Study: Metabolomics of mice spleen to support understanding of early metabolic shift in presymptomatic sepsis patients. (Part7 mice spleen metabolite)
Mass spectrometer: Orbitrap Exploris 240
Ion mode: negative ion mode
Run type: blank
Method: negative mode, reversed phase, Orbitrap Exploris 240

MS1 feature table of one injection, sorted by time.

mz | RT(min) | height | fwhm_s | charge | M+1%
573.218 | 8.81 | 5.6e4 | 5 | - | -
248.922 | 8.81 | 5.3e4 | 8 | - | -
559.200 | 8.81 | 4.9e4 | 3 | - | -
530.205 | 8.81 | 4.5e4 | 3 | - | -
945.520 | 8.81 | 3.9e4 | 3 | - | -
84.991 | 8.81 | 3.7e4 | 15 | - | -
388.889 | 8.81 | 3.1e4 | 17 | - | -
159.887 | 8.81 | 3.1e4 | 19 | - | -
290.890 | 8.81 | 2.7e4 | 7 | - | -
300.920 | 8.83 | 9.8e4 | 7 | - | -
570.211 | 8.83 | 8.9e4 | 5 | - | -
615.194 | 8.83 | 7.1e4 | 4 | - | -
633.227 | 8.83 | 5.6e4 | 5 | - | -
439.301 | 8.83 | 5.4e4 | 3 | - | -
186.114 | 8.83 | 5.2e4 | 12 | - | -
187.097 | 8.83 | 5.1e4 | 7 | - | -
561.175 | 8.83 | 4.7e4 | 5 | - | -
353.200 | 8.83 | 4.5e4 | 4 | - | -
186.934 | 8.83 | 4.3e4 | 14 | - | -
764.131 | 8.83 | 4.2e4 | 4 | - | -
340.203 | 8.83 | 3.4e4 | 10 | - | -
239.067 | 8.83 | 3.3e4 | 9 | - | -
455.188 | 8.84 | 8.0e4 | 5 | - | -
152.978 | 8.84 | 5.5e4 | 10 | - | -
141.936 | 8.84 | 5.3e4 | 9 | - | -
189.940 | 8.84 | 5.1e4 | 9 | - | -
171.947 | 8.84 | 4.4e4 | 36 | - | -
92.920 | 8.85 | 8.1e4 | 14 | - | -
297.925 | 8.85 | 5.1e4 | 18 | - | -
483.792 | 8.85 | 3.5e4 | 11 | - | -
377.162 | 8.86 | 9.6e4 | 3 | - | -
445.149 | 8.86 | 8.6e4 | 3 | - | -
183.856 | 8.86 | 6.3e4 | 3 | - | -
127.942 | 8.86 | 5.0e4 | 17 | - | -
346.864 | 8.86 | 3.7e4 | 5 | - | -
180.919 | 8.86 | 2.7e4 | 4 | - | -
394.152 | 8.87 | 9.3e4 | 3 | - | -
202.929 | 8.87 | 2.9e4 | 5 | - | -
219.951 | 8.88 | 8.2e4 | 9 | - | -
263.866 | 8.88 | 2.6e4 | 4 | - | -
738.767 | 8.89 | 4.0e4 | 12 | - | -
305.860 | 8.89 | 3.6e4 | 13 | - | -
133.904 | 8.89 | 3.5e4 | 11 | - | -
126.905 | 8.89 | 3.2e4 | 3 | - | -
576.863 | 8.89 | 3.1e4 | 5 | - | -
414.851 | 8.89 | 2.6e4 | 3 | - | -
343.893 | 8.89 | 2.5e4 | 11 | - | -
462.878 | 8.90 | 7.6e4 | 13 | - | -
147.947 | 8.90 | 3.5e4 | 11 | - | -
598.779 | 8.90 | 2.7e4 | 5 | - | -
132.923 | 8.90 | 2.7e4 | 5 | - | -
102.957 | 8.90 | 2.7e4 | 5 | - | -
464.803 | 8.91 | 3.4e4 | 11 | - | -
130.984 | 8.91 | 2.9e4 | 9 | - | -
507.876 | 8.91 | 2.8e4 | 5 | - | -
171.886 | 8.92 | 5.3e4 | 7 | - | -
660.824 | 8.92 | 4.7e4 | 35 | - | -
197.902 | 8.92 | 4.5e4 | 14 | - | -
171.879 | 8.92 | 4.2e4 | 12 | - | -
124.891 | 8.92 | 3.0e4 | 6 | - | -
515.823 | 8.92 | 2.6e4 | 11 | - | -
594.838 | 8.92 | 2.2e4 | 3 | - | -
530.025 | 8.94 | 9.3e4 | 3 | - | -
600.007 | 8.94 | 7.3e4 | 3 | - | -
511.963 | 8.94 | 6.8e4 | 3 | - | -
283.856 | 8.94 | 5.5e4 | 15 | - | -
209.919 | 8.94 | 5.2e4 | 9 | - | -
546.995 | 8.94 | 5.0e4 | 3 | - | -
294.880 | 8.94 | 4.0e4 | 21 | - | -
165.844 | 8.94 | 3.7e4 | 13 | - | -
218.952 | 8.94 | 2.9e4 | 5 | - | -
143.914 | 8.94 | 2.8e4 | 6 | - | -
130.940 | 8.94 | 2.6e4 | 7 | - | -
102.934 | 8.95 | 8.3e4 | 10 | - | -
212.921 | 8.95 | 4.3e4 | 11 | - | -
602.765 | 8.95 | 3.3e4 | 9 | - | -
274.960 | 8.95 | 3.2e4 | 13 | - | -
342.854 | 8.95 | 2.9e4 | 9 | - | -
149.004 | 8.95 | 2.8e4 | 7 | - | -
344.864 | 8.95 | 2.6e4 | 3 | - | -
187.842 | 8.95 | 2.6e4 | 8 | - | -
330.827 | 8.95 | 2.4e4 | 10 | - | -
525.087 | 8.96 | 9.8e4 | 6 | - | -
515.132 | 8.96 | 6.3e4 | 5 | - | -
593.075 | 8.96 | 6.1e4 | 6 | - | -
269.877 | 8.96 | 4.7e4 | 23 | - | -
739.004 | 8.96 | 3.4e4 | 3 | - | -
182.902 | 8.96 | 3.2e4 | 7 | - | -
221.843 | 8.96 | 3.1e4 | 13 | - | -
455.787 | 8.96 | 3.1e4 | 4 | - | -
357.922 | 8.96 | 3.0e4 | 3 | - | -
261.881 | 8.96 | 2.8e4 | 10 | - | -
89.005 | 8.96 | 2.5e4 | 6 | - | -
306.908 | 8.96 | 2.5e4 | 6 | - | -
661.062 | 8.97 | 7.1e4 | 5 | - | -
158.939 | 8.97 | 3.3e4 | 7 | - | -
556.816 | 8.97 | 3.1e4 | 11 | - | -
611.717 | 8.97 | 3.0e4 | 5 | - | -
285.853 | 8.97 | 2.8e4 | 8 | - | -
155.897 | 8.98 | 4.8e4 | 53 | - | -
355.849 | 8.98 | 4.1e4 | 34 | - | -
147.942 | 8.98 | 3.4e4 | 9 | - | -
119.033 | 8.98 | 3.2e4 | 24 | - | -
233.890 | 8.98 | 2.5e4 | 7 | - | -
302.874 | 8.99 | 4.6e4 | 20 | - | -
348.839 | 8.99 | 3.8e4 | 7 | - | -
477.779 | 8.99 | 3.7e4 | 4 | - | -
617.768 | 8.99 | 3.7e4 | 6 | - | -
204.897 | 8.99 | 3.6e4 | 36 | - | -
327.906 | 8.99 | 3.5e4 | 12 | - | -
654.806 | 8.99 | 3.4e4 | 13 | - | -
518.831 | 8.99 | 3.0e4 | 10 | - | -
517.779 | 8.99 | 2.7e4 | 5 | - | -
89.941 | 8.99 | 2.6e4 | 11 | - | -
203.074 | 8.99 | 2.5e4 | 17 | - | -
87.925 | 9.00 | 3.5e4 | 14 | - | -
191.946 | 9.00 | 3.2e4 | 9 | - | -
159.008 | 9.00 | 3.0e4 | 15 | - | -
166.994 | 9.00 | 3.0e4 | 14 | - | -
165.933 | 9.01 | 4.4e4 | 15 | - | -
318.798 | 9.01 | 4.1e4 | 59 | - | -
573.789 | 9.01 | 3.7e4 | 9 | - | -
216.870 | 9.01 | 3.1e4 | 7 | - | -
186.888 | 9.01 | 2.9e4 | 16 | - | -
293.179 | 9.02 | 5.0e4 | 7 | - | -
250.884 | 9.02 | 4.1e4 | 15 | - | -
223.951 | 9.02 | 3.4e4 | 3 | - | -
263.866 | 9.02 | 3.4e4 | 11 | - | -
192.890 | 9.02 | 3.3e4 | 30 | - | -
227.902 | 9.02 | 3.1e4 | 6 | - | -
173.876 | 9.02 | 3.0e4 | 11 | - | -
306.859 | 9.02 | 2.8e4 | 5 | - | -
292.883 | 9.02 | 2.6e4 | 9 | - | -
468.817 | 9.02 | 2.4e4 | 7 | - | -
489.825 | 9.03 | 4.1e4 | 7 | - | -
524.775 | 9.03 | 3.9e4 | 13 | - | -
323.169 | 9.03 | 3.3e4 | 13 | - | -
242.852 | 9.03 | 2.7e4 | 8 | - | -
294.953 | 9.05 | 4.8e4 | 34 | - | -
539.826 | 9.05 | 3.1e4 | 7 | - | -
141.868 | 9.05 | 2.9e4 | 14 | - | -
400.069 | 9.06 | 6.6e4 | 3 | - | -
480.811 | 9.06 | 4.7e4 | 34 | - | -
136.984 | 9.06 | 4.3e4 | 70 | - | -
256.868 | 9.06 | 3.8e4 | 24 | - | -
314.848 | 9.06 | 3.5e4 | 5 | - | -
214.880 | 9.06 | 3.3e4 | 15 | - | -
225.905 | 9.06 | 2.8e4 | 8 | - | -
410.812 | 9.06 | 2.6e4 | 11 | - | -
488.808 | 9.06 | 2.4e4 | 5 | - | -
421.078 | 9.07 | 6.0e4 | 3 | - | -
421.188 | 9.07 | 4.9e4 | 3 | - | -
285.207 | 9.07 | 4.2e4 | 3 | - | -
492.167 | 9.07 | 4.2e4 | 5 | - | -
130.984 | 9.07 | 4.0e4 | 11 | - | -
404.954 | 9.07 | 3.4e4 | 5 | - | -
414.851 | 9.07 | 3.0e4 | 9 | - | -
248.922 | 9.07 | 2.8e4 | 8 | - | -
191.928 | 9.07 | 2.3e4 | 5 | - | -
550.126 | 9.08 | 6.8e4 | 5 | - | -
383.221 | 9.08 | 6.1e4 | 3 | - | -
489.175 | 9.08 | 6.0e4 | 3 | - | -
308.864 | 9.08 | 4.5e4 | 26 | - | -
231.871 | 9.08 | 4.3e4 | 19 | - | -
505.244 | 9.08 | 3.8e4 | 3 | - | -
498.105 | 9.08 | 3.5e4 | 4 | - | -
380.159 | 9.08 | 3.0e4 | 3 | - | -
593.099 | 9.09 | 6.8e4 | 3 | - | -
738.022 | 9.09 | 6.4e4 | 3 | - | -
476.104 | 9.09 | 6.2e4 | 3 | - | -
434.137 | 9.09 | 5.2e4 | 3 | - | -
219.845 | 9.09 | 5.1e4 | 197 | - | -
508.085 | 9.09 | 4.8e4 | 3 | - | -
463.151 | 9.09 | 4.7e4 | 4 | - | -
480.140 | 9.09 | 4.5e4 | 3 | - | -
490.168 | 9.09 | 4.3e4 | 4 | - | -
305.870 | 9.09 | 4.3e4 | 60 | - | -
444.166 | 9.09 | 3.7e4 | 4 | - | -
152.978 | 9.09 | 3.6e4 | 22 | - | -
219.950 | 9.10 | 7.7e4 | 6 | - | -
147.947 | 9.10 | 5.9e4 | 5 | - | -
417.208 | 9.10 | 5.4e4 | 6 | - | -
582.136 | 9.10 | 3.3e4 | 3 | - | -
398.887 | 9.10 | 2.8e4 | 6 | - | -
520.910 | 9.10 | 2.4e4 | 3 | - | -
582.881 | 9.10 | 2.3e4 | 4 | - | -
241.914 | 9.11 | 6.3e4 | 7 | - | -
672.781 | 9.11 | 3.8e4 | 17 | - | -
288.937 | 9.11 | 3.5e4 | 13 | - | -
202.929 | 9.11 | 3.0e4 | 7 | - | -
130.940 | 9.11 | 2.7e4 | 9 | - | -
455.188 | 9.12 | 6.5e4 | 8 | - | -
390.873 | 9.12 | 3.8e4 | 13 | - | -
530.792 | 9.12 | 3.3e4 | 10 | - | -
208.977 | 9.12 | 3.3e4 | 5 | - | -
330.899 | 9.12 | 3.0e4 | 10 | - | -
451.808 | 9.12 | 3.0e4 | 30 | - | -
666.841 | 9.12 | 2.8e4 | 10 | - | -
522.193 | 9.13 | 6.2e4 | 3 | - | -
624.755 | 9.13 | 3.4e4 | 34 | - | -
159.887 | 9.13 | 2.4e4 | 3 | - | -
532.220 | 9.14 | 8.2e4 | 4 | - | -
542.249 | 9.14 | 7.6e4 | 3 | - | -
257.919 | 9.14 | 3.9e4 | 32 | - | -
417.849 | 9.14 | 3.2e4 | 6 | - | -
105.017 | 9.14 | 2.8e4 | 5 | - | -
206.855 | 9.16 | 6.0e4 | 33 | - | -
678.797 | 9.16 | 3.3e4 | 34 | - | -
598.779 | 9.16 | 3.2e4 | 5 | - | -
204.974 | 9.16 | 2.9e4 | 7 | - | -
235.858 | 9.17 | 6.1e4 | 57 | - | -
293.179 | 9.17 | 5.9e4 | 4 | - | -
766.695 | 9.17 | 3.9e4 | 11 | - | -
690.749 | 9.17 | 3.5e4 | 25 | - | -
314.848 | 9.17 | 3.1e4 | 16 | - | -
261.881 | 9.17 | 2.7e4 | 4 | - | -
357.922 | 9.17 | 2.2e4 | 5 | - | -
238.858 | 9.18 | 4.2e4 | 32 | - | -
384.874 | 9.18 | 3.9e4 | 16 | - | -
340.203 | 9.18 | 3.6e4 | 8 | - | -
474.781 | 9.18 | 3.6e4 | 20 | - | -
147.939 | 9.18 | 3.3e4 | 20 | - | -
573.789 | 9.18 | 3.0e4 | 8 | - | -
231.924 | 9.18 | 2.9e4 | 5 | - | -
591.762 | 9.18 | 2.6e4 | 3 | - | -
285.853 | 9.18 | 2.5e4 | 8 | - | -
182.902 | 9.18 | 2.4e4 | 6 | - | -
567.157 | 9.19 | 5.3e4 | 3 | - | -
635.144 | 9.19 | 4.7e4 | 4 | - | -
271.228 | 9.19 | 4.5e4 | 10 | - | -
756.741 | 9.19 | 3.5e4 | 9 | - | -
218.952 | 9.19 | 3.4e4 | 7 | - | -
407.879 | 9.19 | 3.4e4 | 29 | - | -
271.874 | 9.19 | 2.9e4 | 9 | - | -
223.951 | 9.19 | 2.4e4 | 7 | - | -
191.932 | 9.20 | 5.1e4 | 24 | - | -
463.890 | 9.20 | 5.0e4 | 15 | - | -
349.903 | 9.20 | 4.8e4 | 80 | - | -
358.841 | 9.20 | 4.7e4 | 68 | - | -
496.790 | 9.20 | 4.1e4 | 26 | - | -
189.889 | 9.20 | 3.9e4 | 15 | - | -
406.121 | 9.20 | 3.9e4 | 5 | - | -
266.896 | 9.20 | 3.6e4 | 32 | - | -
468.815 | 9.20 | 3.6e4 | 7 | - | -
100.953 | 9.20 | 3.1e4 | 25 | - | -
177.962 | 9.20 | 2.8e4 | 7 | - | -
136.906 | 9.20 | 2.6e4 | 23 | - | -
402.851 | 9.20 | 2.5e4 | 7 | - | -
102.933 | 9.21 | 6.3e4 | 3 | - | -
416.150 | 9.21 | 4.9e4 | 7 | - | -
171.879 | 9.21 | 3.9e4 | 10 | - | -
134.988 | 9.21 | 3.6e4 | 9 | - | -
556.720 | 9.21 | 3.6e4 | 22 | - | -
123.911 | 9.21 | 3.4e4 | 5 | - | -
538.826 | 9.21 | 3.2e4 | 4 | - | -
616.768 | 9.21 | 3.1e4 | 5 | - | -
217.872 | 9.21 | 3.0e4 | 21 | - | -
464.880 | 9.21 | 2.4e4 | 7 | - | -
175.961 | 9.22 | 5.1e4 | 41 | - | -
541.824 | 9.22 | 3.7e4 | 35 | - | -
474.193 | 9.22 | 3.7e4 | 9 | - | -
793.690 | 9.22 | 3.3e4 | 14 | - | -
264.889 | 9.22 | 2.7e4 | 5 | - | -
217.859 | 9.22 | 2.2e4 | 5 | - | -
199.887 | 9.23 | 4.7e4 | 104 | - | -
302.874 | 9.23 | 3.4e4 | 5 | - | -
185.875 | 9.23 | 2.3e4 | 5 | - | -
206.966 | 9.24 | 2.9e4 | 7 | - | -
388.890 | 9.24 | 2.5e4 | 6 | - | -
624.707 | 9.25 | 3.7e4 | 27 | - | -
488.808 | 9.25 | 3.3e4 | 8 | - | -
449.094 | 9.25 | 2.7e4 | 3 | - | -
494.816 | 9.25 | 2.4e4 | 4 | - | -
159.887 | 9.25 | 2.3e4 | 7 | - | -
510.133 | 9.26 | 8.5e4 | 5 | - | -
434.049 | 9.26 | 6.5e4 | 3 | - | -
564.060 | 9.26 | 6.1e4 | 3 | - | -
461.178 | 9.26 | 5.8e4 | 3 | - | -
445.092 | 9.26 | 5.0e4 | 3 | - | -
417.849 | 9.26 | 3.4e4 | 5 | - | -
131.944 | 9.26 | 3.4e4 | 11 | - | -
344.864 | 9.26 | 2.6e4 | 4 | - | -
102.934 | 9.28 | 8.0e4 | 3 | - | -
431.107 | 9.28 | 7.4e4 | 3 | - | -
470.074 | 9.28 | 7.4e4 | 4 | - | -
520.162 | 9.28 | 7.2e4 | 5 | - | -
423.075 | 9.28 | 6.1e4 | 4 | - | -
447.092 | 9.28 | 5.9e4 | 4 | - | -
476.088 | 9.28 | 4.8e4 | 3 | - | -
436.046 | 9.28 | 4.7e4 | 3 | - | -
482.100 | 9.28 | 3.9e4 | 3 | - | -
214.926 | 9.28 | 3.8e4 | 23 | - | -
398.887 | 9.28 | 3.4e4 | 9 | - | -
276.896 | 9.28 | 3.2e4 | 7 | - | -
342.854 | 9.28 | 3.1e4 | 8 | - | -
444.092 | 9.29 | 4.7e4 | 3 | - | -
490.132 | 9.29 | 4.4e4 | 3 | - | -
426.829 | 9.29 | 3.6e4 | 34 | - | -
189.940 | 9.29 | 3.5e4 | 14 | - | -
611.717 | 9.29 | 3.1e4 | 10 | - | -
290.890 | 9.29 | 3.0e4 | 5 | - | -
619.767 | 9.30 | 5.3e4 | 37 | - | -
778.710 | 9.30 | 3.6e4 | 4 | - | -
164.895 | 9.30 | 2.7e4 | 14 | - | -
539.825 | 9.30 | 2.7e4 | 6 | - | -
250.145 | 9.31 | 7.9e4 | 4 | - | -
333.864 | 9.31 | 2.7e4 | 6 | - | -
392.894 | 9.32 | 3.0e4 | 7 | - | -
348.839 | 9.32 | 3.0e4 | 8 | - | -
102.957 | 9.32 | 2.9e4 | 21 | - | -
488.779 | 9.32 | 2.4e4 | 8 | - | -
102.934 | 9.33 | 7.9e4 | 3 | - | -
371.291 | 9.33 | 5.7e4 | 4 | - | -
117.000 | 9.33 | 3.7e4 | 10 | - | -
394.817 | 9.33 | 3.2e4 | 11 | - | -
187.098 | 9.33 | 2.5e4 | 6 | - | -
149.004 | 9.34 | 4.3e4 | 28 | - | -
744.784 | 9.34 | 3.5e4 | 20 | - | -
256.921 | 9.34 | 3.5e4 | 8 | - | -
217.872 | 9.34 | 3.0e4 | 4 | - | -
231.939 | 9.34 | 2.5e4 | 9 | - | -
557.812 | 9.34 | 2.3e4 | 4 | - | -
241.914 | 9.35 | 6.2e4 | 12 | - | -
285.853 | 9.35 | 3.7e4 | 5 | - | -
390.872 | 9.35 | 3.6e4 | 10 | - | -
217.859 | 9.35 | 2.5e4 | 5 | - | -
204.974 | 9.35 | 2.3e4 | 6 | - | -
172.894 | 9.36 | 5.4e4 | 89 | - | -
530.792 | 9.36 | 4.8e4 | 7 | - | -
274.960 | 9.36 | 4.0e4 | 39 | - | -
672.780 | 9.36 | 3.7e4 | 9 | - | -
318.872 | 9.36 | 3.4e4 | 17 | - | -
248.922 | 9.36 | 3.2e4 | 10 | - | -
219.950 | 9.37 | 7.2e4 | 6 | - | -
403.849 | 9.37 | 3.0e4 | 5 | - | -
489.825 | 9.38 | 4.5e4 | 77 | - | -
343.893 | 9.38 | 3.3e4 | 18 | - | -
327.906 | 9.38 | 3.2e4 | 6 | - | -
756.740 | 9.38 | 3.0e4 | 5 | - | -
290.890 | 9.38 | 2.9e4 | 3 | - | -
679.705 | 9.38 | 2.9e4 | 13 | - | -
262.858 | 9.38 | 2.9e4 | 7 | - | -
667.705 | 9.38 | 2.6e4 | 7 | - | -
216.870 | 9.40 | 4.3e4 | 16 | - | -
324.908 | 9.40 | 4.0e4 | 15 | - | -
288.937 | 9.40 | 3.7e4 | 13 | - | -
218.867 | 9.40 | 3.4e4 | 5 | - | -
239.067 | 9.40 | 2.4e4 | 4 | - | -
240.855 | 9.41 | 2.4e4 | 7 | - | -
488.808 | 9.41 | 2.2e4 | 3 | - | -
180.919 | 9.42 | 3.6e4 | 12 | - | -
102.934 | 9.43 | 9.7e4 | 7 | - | -
378.157 | 9.43 | 6.6e4 | 3 | - | -
278.890 | 9.43 | 5.1e4 | 67 | - | -
429.154 | 9.43 | 4.2e4 | 3 | - | -
214.880 | 9.43 | 3.3e4 | 11 | - | -
417.849 | 9.43 | 2.7e4 | 16 | - | -
367.877 | 9.43 | 2.5e4 | 7 | - | -
607.090 | 9.44 | 6.6e4 | 8 | - | -
482.167 | 9.44 | 6.5e4 | 11 | - | -
224.909 | 9.44 | 5.3e4 | 41 | - | -
289.895 | 9.44 | 4.1e4 | 52 | - | -
147.942 | 9.44 | 3.7e4 | 26 | - | -
162.934 | 9.44 | 3.4e4 | 12 | - | -
227.901 | 9.44 | 3.4e4 | 44 | - | -
540.798 | 9.44 | 2.3e4 | 5 | - | -
410.162 | 9.45 | 9.5e4 | 7 | - | -
471.115 | 9.45 | 9.1e4 | 8 | - | -
539.102 | 9.45 | 8.5e4 | 6 | - | -
484.163 | 9.45 | 5.6e4 | 9 | - | -
463.890 | 9.45 | 3.6e4 | 7 | - | -
135.898 | 9.45 | 3.4e4 | 5 | - | -
464.164 | 9.45 | 3.3e4 | 7 | - | -
195.855 | 9.45 | 2.7e4 | 8 | - | -
492.195 | 9.46 | 7.1e4 | 7 | - | -
675.078 | 9.46 | 6.4e4 | 5 | - | -
141.936 | 9.46 | 3.4e4 | 18 | - | -
518.831 | 9.46 | 3.4e4 | 20 | - | -
455.142 | 9.46 | 3.3e4 | 7 | - | -
203.074 | 9.46 | 3.2e4 | 8 | - | -
214.926 | 9.46 | 3.1e4 | 6 | - | -
666.060 | 9.47 | 5.1e4 | 14 | - | -
529.147 | 9.47 | 4.2e4 | 7 | - | -
182.902 | 9.47 | 3.7e4 | 11 | - | -
611.717 | 9.47 | 3.2e4 | 5 | - | -
598.779 | 9.47 | 3.2e4 | 4 | - | -
102.934 | 9.48 | 8.2e4 | 3 | - | -
250.884 | 9.48 | 4.6e4 | 66 | - | -
520.910 | 9.48 | 3.6e4 | 30 | - | -
114.949 | 9.48 | 3.3e4 | 6 | - | -
236.920 | 9.48 | 2.9e4 | 26 | - | -
402.867 | 9.49 | 4.2e4 | 92 | - | -
388.890 | 9.49 | 2.8e4 | 6 | - | -
330.899 | 9.49 | 2.5e4 | 7 | - | -
657.718 | 9.49 | 2.3e4 | 11 | - | -
338.874 | 9.50 | 4.5e4 | 41 | - | -
464.803 | 9.50 | 4.4e4 | 130 | - | -
515.823 | 9.50 | 3.8e4 | 10 | - | -
152.978 | 9.50 | 3.6e4 | 14 | - | -
346.863 | 9.50 | 3.5e4 | 33 | - | -
